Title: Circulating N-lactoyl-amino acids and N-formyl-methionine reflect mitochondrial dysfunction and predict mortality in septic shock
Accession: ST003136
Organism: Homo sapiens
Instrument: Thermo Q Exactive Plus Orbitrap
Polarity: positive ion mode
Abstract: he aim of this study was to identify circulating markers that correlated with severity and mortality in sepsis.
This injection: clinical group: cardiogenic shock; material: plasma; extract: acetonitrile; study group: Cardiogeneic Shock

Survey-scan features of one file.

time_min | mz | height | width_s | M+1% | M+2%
6.23 | 679.515 | 5.2e5 | 11 | - | -
6.23 | 978.003 | 5.0e5 | 8 | - | -
6.23 | 556.008 | 4.1e5 | 8 | - | -
6.23 | 187.010 | 4.1e5 | 36 | - | -
6.23 | 694.986 | 4.0e5 | 7 | - | -
6.23 | 226.999 | 3.6e5 | 7 | - | -
6.23 | 990.485 | 3.6e5 | 7 | - | -
6.23 | 474.000 | 3.5e5 | 14 | - | -
6.23 | 459.948 | 3.2e5 | 8 | - | -
6.23 | 96.329 | 3.0e5 | 9 | - | -
6.23 | 169.980 | 2.8e5 | 33 | - | -
6.23 | 706.933 | 2.7e5 | 20 | - | -
6.23 | 266.609 | 2.7e5 | 7 | - | -
6.23 | 87.749 | 2.6e5 | 33 | - | -
6.23 | 89.969 | 2.2e5 | 13 | - | -
6.23 | 597.512 | 2.1e5 | 7 | - | -
6.23 | 72.220 | 1.9e5 | 6 | - | -
6.23 | 75.556 | 1.8e5 | 8 | - | -
6.23 | 82.662 | 1.7e5 | 6 | - | -
6.23 | 102.778 | 1.6e5 | 7 | - | -
6.23 | 688.959 | 1.6e5 | 8 | - | -
6.23 | 128.750 | 1.5e5 | 6 | - | -
6.23 | 89.880 | 1.5e5 | 10 | - | -
6.23 | 76.775 | 1.4e5 | 7 | - | -
6.25 | 727.938 | 6.6e5 | 21 | - | -
6.25 | 896.502 | 4.4e5 | 8 | - | -
6.25 | 187.080 | 4.1e5 | 10 | - | -
6.25 | 884.521 | 4.0e5 | 9 | - | -
6.25 | 868.957 | 3.5e5 | 29 | - | -
6.25 | 105.581 | 2.8e5 | 37 | - | -
6.27 | 861.920 | 8.7e5 | 20 | - | -
6.27 | 520.919 | 8.7e5 | 6 | - | -
6.27 | 602.922 | 6.3e5 | 21 | - | -
6.27 | 604.433 | 5.9e5 | 5 | - | -
6.27 | 624.930 | 4.5e5 | 23 | - | -
6.27 | 520.945 | 3.5e5 | 17 | - | -
6.27 | 684.925 | 3.0e5 | 29 | - | -
6.27 | 472.940 | 1.8e5 | 10 | - | -
6.29 | 438.916 | 9.8e5 | 5 | - | -
6.29 | 318.900 | 9.1e5 | 3 | - | -
6.29 | 422.884 | 8.4e5 | 5 | - | -
6.29 | 460.924 | 7.7e5 | 5 | - | -
6.29 | 356.913 | 7.3e5 | 5 | - | -
6.29 | 294.938 | 7.2e5 | 5 | - | -
6.29 | 646.912 | 6.0e5 | 21 | - | -
6.29 | 545.889 | 5.1e5 | 15 | - | -
6.29 | 225.034 | 4.3e5 | 3 | - | -
6.30 | 140.068 | 7.2e5 | 5 | - | -
6.30 | 146.118 | 3.8e5 | 9 | - | -
6.30 | 160.133 | 3.4e5 | 11 | - | -
6.30 | 78.956 | 1.9e5 | 5 | - | -
6.32 | 463.016 | 9.7e5 | 6 | 23 | 14
6.32 | 244.079 | 6.2e5 | 5 | - | -
6.32 | 151.048 | 4.7e5 | 6 | - | -
6.32 | 152.032 | 3.2e5 | 6 | - | -
6.32 | 548.978 | 2.4e5 | 7 | - | -
6.32 | 779.028 | 1.9e5 | 6 | - | -
6.32 | 264.119 | 6.4e4 | 8 | - | -
6.32 | 112.087 | 5.9e4 | 20 | - | -
6.32 | 329.006 | 5.8e4 | 8 | - | -
6.34 | 176.103 | 9.0e5 | 6 | - | -
6.34 | 239.064 | 8.0e5 | 5 | - | -
6.34 | 717.055 | 7.9e5 | 5 | 59 | 43
6.34 | 441.034 | 6.7e5 | 5 | 26 | -
6.34 | 159.076 | 6.4e5 | 6 | - | -
6.34 | 739.036 | 5.6e5 | 5 | 48 | 34
6.34 | 148.060 | 5.4e5 | 7 | - | -
6.34 | 155.043 | 5.2e5 | 5 | - | -
6.34 | 353.023 | 3.4e5 | 6 | - | -
6.34 | 375.005 | 3.0e5 | 5 | - | -
6.34 | 159.113 | 3.0e5 | 7 | - | -
6.34 | 219.048 | 2.9e5 | 6 | - | -
6.34 | 165.051 | 2.6e5 | 9 | - | -
6.34 | 187.071 | 2.3e5 | 5 | - | -
6.34 | 185.032 | 2.2e5 | 7 | - | -
6.34 | 217.082 | 2.2e5 | 6 | - | -
6.34 | 285.069 | 2.0e5 | 5 | - | -
6.34 | 109.060 | 2.0e5 | 23 | - | -
6.34 | 351.013 | 1.9e5 | 6 | - | -
6.34 | 133.061 | 1.7e5 | 8 | - | -
6.34 | 217.155 | 1.6e5 | 6 | - | -
6.34 | 120.066 | 1.6e5 | 72 | - | -
6.34 | 263.056 | 1.6e5 | 5 | - | -
6.34 | 227.064 | 1.6e5 | 4 | - | -
6.34 | 78.765 | 1.6e5 | 4 | - | -
6.34 | 466.993 | 1.5e5 | 6 | - | -
6.34 | 367.991 | 1.4e5 | 7 | - | -
6.34 | 823.019 | 1.4e5 | 5 | - | -
6.34 | 261.077 | 1.3e5 | 6 | - | -
6.34 | 199.069 | 1.1e5 | 4 | - | -
6.34 | 209.073 | 1.0e5 | 6 | - | -
6.34 | 231.066 | 9.9e4 | 5 | - | -
6.34 | 93.045 | 9.2e4 | 14 | - | -
6.34 | 132.102 | 7.0e4 | 21 | - | -
6.34 | 287.092 | 4.8e4 | 8 | - | -
6.34 | 205.086 | 4.7e4 | 21 | - | -
6.36 | 346.009 | 2.7e5 | 7 | - | -
6.36 | 379.149 | 2.3e5 | 5 | - | -
6.36 | 95.060 | 1.7e5 | 14 | - | -
6.36 | 318.129 | 1.5e5 | 6 | - | -
6.36 | 331.111 | 1.5e5 | 5 | - | -
6.36 | 396.987 | 1.4e5 | 6 | - | -
6.36 | 214.059 | 1.3e5 | 5 | - | -
6.36 | 289.071 | 1.2e5 | 7 | - | -
6.36 | 386.124 | 9.6e4 | 13 | - | -
6.36 | 375.139 | 9.1e4 | 6 | - | -
6.36 | 288.087 | 9.1e4 | 13 | - | -
6.36 | 202.069 | 5.4e4 | 8 | - | -
6.36 | 167.048 | 5.2e4 | 6 | - | -
6.36 | 334.137 | 4.9e4 | 13 | - | -
6.36 | 126.103 | 4.4e4 | 12 | - | -
6.36 | 116.082 | 4.0e4 | 18 | - | -
6.38 | 157.074 | 3.3e5 | 14 | - | -
6.38 | 194.033 | 2.9e5 | 13 | - | -
6.38 | 263.087 | 1.1e5 | 8 | - | -
6.38 | 82.052 | 8.4e4 | 13 | - | -
6.38 | 501.199 | 6.9e4 | 12 | - | -
6.38 | 906.889 | 4.2e4 | 6 | - | -
6.40 | 274.910 | 9.1e5 | 8 | - | -
6.40 | 318.900 | 4.5e5 | 8 | - | -
6.40 | 296.918 | 3.1e5 | 8 | - | -
6.40 | 359.124 | 2.4e5 | 14 | - | -
6.40 | 81.045 | 9.4e4 | 22 | - | -
6.40 | 256.300 | 9.2e4 | 22 | - | -
6.40 | 400.903 | 7.2e4 | 7 | - | -
6.40 | 229.155 | 6.7e4 | 19 | - | -
6.40 | 524.223 | 6.1e4 | 6 | - | -
6.40 | 294.939 | 4.8e4 | 5 | - | -
6.40 | 97.076 | 4.8e4 | 18 | - | -
6.40 | 654.829 | 4.6e4 | 7 | - | -
6.40 | 572.235 | 4.6e4 | 8 | - | -
6.40 | 488.706 | 4.6e4 | 5 | - | -
6.40 | 559.742 | 4.4e4 | 11 | - | -
6.40 | 266.923 | 3.8e4 | 7 | - | -
6.42 | 263.124 | 8.7e5 | 6 | 10 | -
6.42 | 171.169 | 7.3e5 | 24 | 8 | -
6.42 | 162.112 | 6.2e5 | 19 | 8 | -
6.42 | 340.882 | 3.6e5 | 10 | - | -
6.42 | 104.989 | 2.4e5 | 5 | - | -
6.42 | 380.874 | 1.6e5 | 8 | - | -
6.42 | 180.898 | 1.4e5 | 5 | - | -
6.42 | 446.846 | 1.3e5 | 8 | - | -
6.42 | 250.892 | 9.8e4 | 8 | - | -
6.42 | 486.865 | 9.5e4 | 7 | - | -
6.42 | 570.847 | 8.2e4 | 7 | - | -
6.42 | 462.878 | 6.8e4 | 7 | - | -
6.42 | 156.086 | 6.7e4 | 13 | - | -
6.42 | 184.920 | 6.2e4 | 8 | - | -
6.42 | 153.159 | 6.1e4 | 22 | - | -
6.42 | 438.916 | 5.9e4 | 6 | - | -
6.42 | 486.838 | 5.7e4 | 7 | - | -
6.42 | 116.107 | 5.0e4 | 16 | - | -
6.42 | 716.829 | 4.9e4 | 6 | - | -
6.42 | 592.828 | 4.8e4 | 7 | - | -
6.42 | 156.142 | 4.4e4 | 19 | - | -
6.42 | 105.004 | 4.2e4 | 7 | - | -
6.44 | 257.074 | 3.9e5 | 7 | 7 | -
6.44 | 279.056 | 1.7e5 | 6 | - | -
6.44 | 257.062 | 1.2e5 | 10 | - | -
6.44 | 301.038 | 1.0e5 | 6 | - | -
6.44 | 145.134 | 5.4e4 | 12 | - | -
6.46 | 111.055 | 2.1e5 | 27 | - | -
6.46 | 337.153 | 1.4e5 | 12 | - | -
6.46 | 399.127 | 1.1e5 | 10 | - | -
6.46 | 191.066 | 7.4e4 | 9 | - | -
6.46 | 98.071 | 6.8e4 | 18 | - | -
6.46 | 288.004 | 6.0e4 | 9 | - | -
6.46 | 279.044 | 5.6e4 | 6 | - | -
6.46 | 323.020 | 4.8e4 | 5 | - | -
6.46 | 329.031 | 4.0e4 | 15 | - | -
6.46 | 275.072 | 3.8e4 | 7 | - | -
6.48 | 360.150 | 6.8e4 | 16 | - | -
6.48 | 89.042 | 4.6e4 | 7 | - | -
6.48 | 151.070 | 3.9e4 | 10 | - | -
6.48 | 156.099 | 3.3e4 | 6 | - | -
6.50 | 145.097 | 3.0e5 | 6 | - | -
6.50 | 368.002 | 1.9e5 | 6 | - | -
6.50 | 389.984 | 8.6e4 | 5 | - | -
6.50 | 216.134 | 7.0e4 | 5 | - | -
6.50 | 342.016 | 6.9e4 | 6 | - | -
6.50 | 214.090 | 4.8e4 | 17 | - | -
6.52 | 346.020 | 5.9e5 | 7 | 12 | -
6.52 | 298.101 | 2.3e5 | 6 | - | -
6.52 | 320.034 | 2.2e5 | 9 | - | -
6.52 | 270.885 | 2.1e5 | 9 | - | -
6.52 | 371.187 | 1.8e5 | 12 | - | -
6.52 | 365.203 | 1.5e5 | 6 | - | -
6.52 | 310.877 | 1.3e5 | 9 | - | -
6.52 | 371.223 | 5.3e4 | 5 | - | -
6.54 | 298.053 | 9.4e5 | 9 | 9 | 7
6.54 | 204.913 | 4.2e5 | 9 | - | -
6.54 | 102.055 | 3.6e5 | 16 | - | -
6.54 | 114.066 | 3.5e5 | 33 | - | -
6.54 | 306.852 | 3.4e5 | 7 | - | -
6.54 | 246.924 | 3.0e5 | 9 | - | -
6.54 | 90.055 | 1.7e5 | 25 | - | -
6.54 | 180.894 | 1.5e5 | 7 | - | -
6.54 | 108.056 | 1.3e5 | 18 | - | -
6.54 | 166.916 | 1.0e5 | 7 | - | -
6.54 | 213.087 | 9.7e4 | 5 | - | -
6.54 | 238.092 | 8.4e4 | 6 | - | -
6.54 | 348.070 | 7.3e4 | 7 | - | -
6.54 | 141.066 | 4.6e4 | 17 | - | -
6.54 | 146.081 | 4.1e4 | 16 | - | -
6.54 | 185.092 | 3.7e4 | 10 | - | -
6.54 | 166.086 | 3.6e4 | 12 | - | -
6.54 | 290.269 | 3.4e4 | 12 | - | -
6.54 | 117.074 | 3.4e4 | 12 | - | -
6.54 | 137.071 | 3.4e4 | 9 | - | -
6.56 | 84.044 | 9.6e5 | 9 | 4 | -
6.56 | 132.066 | 8.8e5 | 5 | - | -
6.56 | 382.837 | 7.6e5 | 5 | - | -
6.56 | 284.870 | 5.9e5 | 7 | - | -
6.56 | 137.983 | 5.6e5 | 5 | - | -
6.56 | 183.965 | 4.4e5 | 5 | - | -
6.56 | 205.082 | 4.1e5 | 5 | - | -
6.56 | 435.017 | 3.3e5 | 6 | 20 | -
6.56 | 263.087 | 3.2e5 | 5 | - | -
6.56 | 404.819 | 2.8e5 | 6 | - | -
6.56 | 257.932 | 2.8e5 | 5 | - | -
6.56 | 157.061 | 2.7e5 | 18 | - | -
6.56 | 205.118 | 2.6e5 | 18 | 8 | -
6.56 | 240.906 | 2.5e5 | 5 | - | -
6.56 | 134.045 | 2.5e5 | 7 | - | -
6.56 | 133.028 | 2.4e5 | 5 | - | -
6.56 | 456.998 | 2.4e5 | 6 | 26 | 20
6.56 | 317.056 | 2.3e5 | 21 | - | -
6.56 | 413.034 | 2.3e5 | 5 | - | -
6.56 | 217.082 | 2.0e5 | 5 | - | -
6.56 | 101.071 | 2.0e5 | 23 | - | -
6.56 | 264.884 | 2.0e5 | 5 | - | -
6.56 | 144.934 | 1.9e5 | 5 | - | -
6.56 | 100.112 | 1.7e5 | 18 | - | -
6.56 | 93.065 | 1.7e5 | 23 | - | -
6.56 | 363.223 | 1.7e5 | 7 | 17 | -
6.56 | 132.077 | 1.7e5 | 18 | - | -
6.56 | 375.187 | 1.6e5 | 6 | - | -
6.56 | 278.862 | 1.6e5 | 6 | - | -
6.56 | 286.104 | 1.6e5 | 6 | - | -
6.56 | 524.768 | 1.5e5 | 6 | - | -
6.56 | 88.039 | 1.5e5 | 5 | - | -
6.56 | 144.982 | 1.5e5 | 13 | - | -
6.56 | 337.142 | 1.4e5 | 10 | - | -
6.56 | 86.060 | 1.3e5 | 10 | - | -
6.56 | 158.913 | 1.3e5 | 6 | - | -
6.56 | 309.129 | 1.2e5 | 5 | - | -
6.56 | 192.050 | 1.1e5 | 6 | - | -
6.56 | 106.050 | 1.1e5 | 9 | - | -
6.56 | 146.027 | 1.1e5 | 10 | - | -
6.56 | 364.171 | 1.0e5 | 7 | - | -
6.56 | 203.103 | 9.2e4 | 5 | - | -
6.56 | 398.811 | 8.9e4 | 5 | - | -
6.56 | 128.071 | 8.3e4 | 17 | - | -
6.56 | 214.032 | 8.3e4 | 7 | - | -
6.56 | 136.062 | 7.8e4 | 20 | - | -
6.56 | 182.116 | 7.8e4 | 5 | - | -
6.56 | 242.015 | 7.5e4 | 19 | - | -
6.56 | 292.102 | 6.7e4 | 5 | - | -
6.56 | 72.081 | 6.5e4 | 22 | - | -
6.56 | 285.120 | 6.1e4 | 7 | - | -
6.56 | 144.066 | 6.1e4 | 12 | - | -
6.56 | 146.045 | 6.0e4 | 5 | - | -
6.56 | 243.134 | 6.0e4 | 9 | - | -
6.56 | 250.988 | 5.5e4 | 7 | - | -
6.56 | 175.108 | 5.0e4 | 6 | - | -
6.56 | 199.180 | 4.7e4 | 19 | - | -
6.56 | 310.132 | 4.5e4 | 6 | - | -
6.56 | 148.073 | 4.5e4 | 10 | - | -
6.56 | 143.938 | 4.4e4 | 5 | - | -
6.56 | 78.046 | 4.1e4 | 9 | - | -
6.56 | 204.098 | 3.9e4 | 10 | - | -
6.56 | 154.061 | 3.8e4 | 7 | - | -
6.56 | 279.102 | 3.7e4 | 12 | - | -
6.56 | 248.160 | 3.6e4 | 7 | - | -
6.56 | 454.156 | 3.6e4 | 5 | - | -
6.56 | 188.092 | 3.5e4 | 9 | - | -
6.56 | 190.107 | 3.5e4 | 5 | - | -
6.58 | 143.118 | 7.2e5 | 10 | 7 | -
6.58 | 426.801 | 1.4e5 | 7 | - | -
6.58 | 231.098 | 1.0e5 | 6 | - | -
6.58 | 89.035 | 9.0e4 | 7 | - | -
6.58 | 478.980 | 8.3e4 | 7 | - | -
6.58 | 576.947 | 8.0e4 | 6 | - | -
6.58 | 546.750 | 7.8e4 | 6 | - | -
6.58 | 194.102 | 7.0e4 | 10 | - | -
6.58 | 101.035 | 6.5e4 | 9 | - | -
6.58 | 172.097 | 6.1e4 | 19 | - | -
6.58 | 115.050 | 5.8e4 | 17 | - | -
6.58 | 266.106 | 5.7e4 | 11 | - | -
6.58 | 126.066 | 5.4e4 | 15 | - | -
6.58 | 568.732 | 5.3e4 | 6 | - | -
6.58 | 134.118 | 4.6e4 | 17 | - | -
6.58 | 286.866 | 4.5e4 | 6 | - | -
6.58 | 217.107 | 4.3e4 | 11 | - | -
6.58 | 127.087 | 4.2e4 | 16 | - | -
6.58 | 228.232 | 3.6e4 | 16 | - | -
6.60 | 407.214 | 2.5e5 | 6 | 17 | -
6.60 | 349.100 | 1.6e5 | 6 | - | -
6.60 | 125.071 | 1.5e5 | 21 | - | -
6.60 | 346.844 | 1.1e5 | 7 | - | -
6.60 | 448.783 | 9.2e4 | 7 | - | -
6.60 | 286.140 | 8.3e4 | 7 | - | -
6.60 | 135.096 | 7.3e4 | 19 | - | -
6.60 | 388.855 | 7.3e4 | 7 | - | -
6.60 | 123.055 | 6.0e4 | 19 | - | -
6.60 | 322.825 | 5.8e4 | 7 | - | -
6.60 | 300.844 | 5.6e4 | 6 | - | -
6.60 | 130.159 | 5.4e4 | 17 | - | -
6.60 | 120.056 | 4.6e4 | 15 | - | -
6.60 | 598.929 | 4.4e4 | 6 | - | -
6.60 | 620.911 | 3.4e4 | 6 | - | -
6.63 | 122.081 | 9.4e5 | 7 | - | -
6.63 | 180.088 | 3.9e5 | 6 | - | -
6.63 | 75.055 | 3.7e5 | 17 | - | -
6.63 | 124.087 | 2.9e5 | 24 | - | -
6.63 | 162.076 | 2.4e5 | 10 | - | -
6.63 | 157.074 | 2.1e5 | 6 | - | -
6.63 | 188.176 | 1.4e5 | 19 | - | -
6.63 | 286.916 | 1.3e5 | 5 | - | -
6.63 | 365.174 | 1.2e5 | 6 | - | -
6.63 | 204.111 | 1.2e5 | 5 | - | -
6.63 | 352.888 | 7.7e4 | 4 | - | -
6.63 | 133.097 | 5.4e4 | 11 | - | -
6.63 | 522.943 | 5.3e4 | 5 | - | -
6.63 | 96.044 | 4.6e4 | 17 | - | -
6.63 | 89.071 | 3.8e4 | 19 | - | -
6.63 | 128.107 | 3.6e4 | 18 | - | -
6.65 | 241.130 | 1.7e5 | 5 | - | -
6.65 | 135.080 | 5.6e4 | 22 | - | -
6.69 | 143.081 | 7.0e5 | 6 | - | -
6.69 | 75.947 | 5.9e5 | 10 | - | -
6.69 | 78.768 | 3.4e5 | 16 | - | -
6.69 | 74.060 | 1.6e5 | 24 | - | -
6.69 | 158.092 | 1.4e5 | 12 | - | -
6.70 | 638.099 | 3.1e5 | 7 | - | -
6.70 | 73.398 | 2.8e5 | 5 | - | -
6.70 | 203.103 | 2.6e5 | 13 | - | -
6.70 | 88.037 | 2.3e5 | 5 | - | -
6.70 | 190.084 | 1.6e5 | 7 | - | -
6.70 | 85.076 | 1.5e5 | 12 | - | -
6.70 | 70.064 | 1.4e5 | 3 | - | -
6.72 | 627.128 | 9.7e5 | 5 | - | -
6.72 | 175.031 | 9.1e5 | 6 | - | -
6.72 | 146.044 | 6.6e5 | 5 | - | -
6.72 | 328.081 | 6.1e5 | 5 | - | -
6.72 | 339.035 | 6.0e5 | 8 | - | -
6.72 | 82.759 | 4.7e5 | 6 | - | -
6.72 | 429.012 | 4.0e5 | 9 | - | -
6.72 | 292.737 | 3.2e5 | 8 | - | -
6.72 | 73.524 | 3.1e5 | 6 | - | -
6.72 | 315.269 | 2.5e5 | 17 | - | -
6.72 | 140.002 | 1.9e5 | 6 | - | -
6.72 | 75.945 | 1.8e5 | 8 | - | -
6.72 | 217.082 | 1.7e5 | 16 | - | -
6.74 | 645.118 | 9.4e5 | 14 | 24 | -
6.74 | 294.115 | 6.8e5 | 7 | - | -
6.74 | 390.082 | 5.7e5 | 5 | - | -
6.74 | 507.055 | 5.5e5 | 5 | - | -
6.74 | 676.047 | 3.7e5 | 5 | - | -
6.74 | 292.762 | 3.4e5 | 7 | - | -
6.74 | 205.082 | 2.6e5 | 20 | - | -
6.74 | 176.055 | 1.9e5 | 10 | - | -
6.74 | 721.102 | 1.9e5 | 7 | - | -
6.76 | 307.114 | 9.7e5 | 7 | - | -
6.76 | 369.001 | 3.7e5 | 5 | - | -
6.76 | 83.060 | 3.3e5 | 53 | - | -
6.78 | 192.032 | 4.9e5 | 20 | - | -
6.78 | 102.091 | 2.3e5 | 104 | - | -
6.78 | 203.139 | 1.4e5 | 8 | - | -
6.78 | 175.071 | 1.3e5 | 3 | - | -
6.78 | 146.027 | 1.3e5 | 75 | - | -
6.80 | 315.095 | 8.3e5 | 15 | - | -
6.80 | 315.110 | 2.3e5 | 13 | - | -
6.80 | 315.016 | 2.0e5 | 9 | - | -
6.80 | 975.154 | 1.9e5 | 8 | - | -
6.80 | 372.101 | 1.8e5 | 3 | - | -
6.80 | 236.089 | 8.3e4 | 5 | - | -
6.82 | 315.104 | 6.4e5 | 7 | - | -
6.82 | 349.017 | 4.8e5 | 26 | - | -
6.82 | 318.088 | 3.8e5 | 13 | - | -
6.82 | 315.050 | 2.9e5 | 8 | - | -
6.82 | 346.020 | 2.9e5 | 19 | - | -
6.82 | 407.214 | 2.8e5 | 8 | 26 | -
6.82 | 314.893 | 2.7e5 | 5 | - | -
6.82 | 667.099 | 2.4e5 | 19 | 28 | -
6.82 | 124.037 | 1.7e5 | 16 | - | -
6.82 | 937.207 | 1.5e5 | 5 | - | -
6.82 | 205.118 | 1.4e5 | 36 | - | -
6.82 | 276.119 | 1.2e5 | 15 | - | -
6.82 | 337.124 | 1.2e5 | 5 | - | -
6.82 | 120.011 | 1.0e5 | 33 | - | -
6.82 | 959.188 | 9.7e4 | 8 | - | -
6.82 | 302.020 | 8.9e4 | 23 | - | -
6.82 | 132.076 | 8.1e4 | 5 | - | -
6.82 | 345.998 | 5.7e4 | 7 | - | -
6.82 | 79.019 | 4.3e4 | 12 | - | -
6.84 | 393.057 | 4.1e5 | 13 | - | -
6.84 | 74.096 | 3.0e5 | 33 | - | -
6.84 | 629.152 | 2.7e5 | 11 | 22 | -
6.84 | 104.992 | 2.5e5 | 35 | - | -
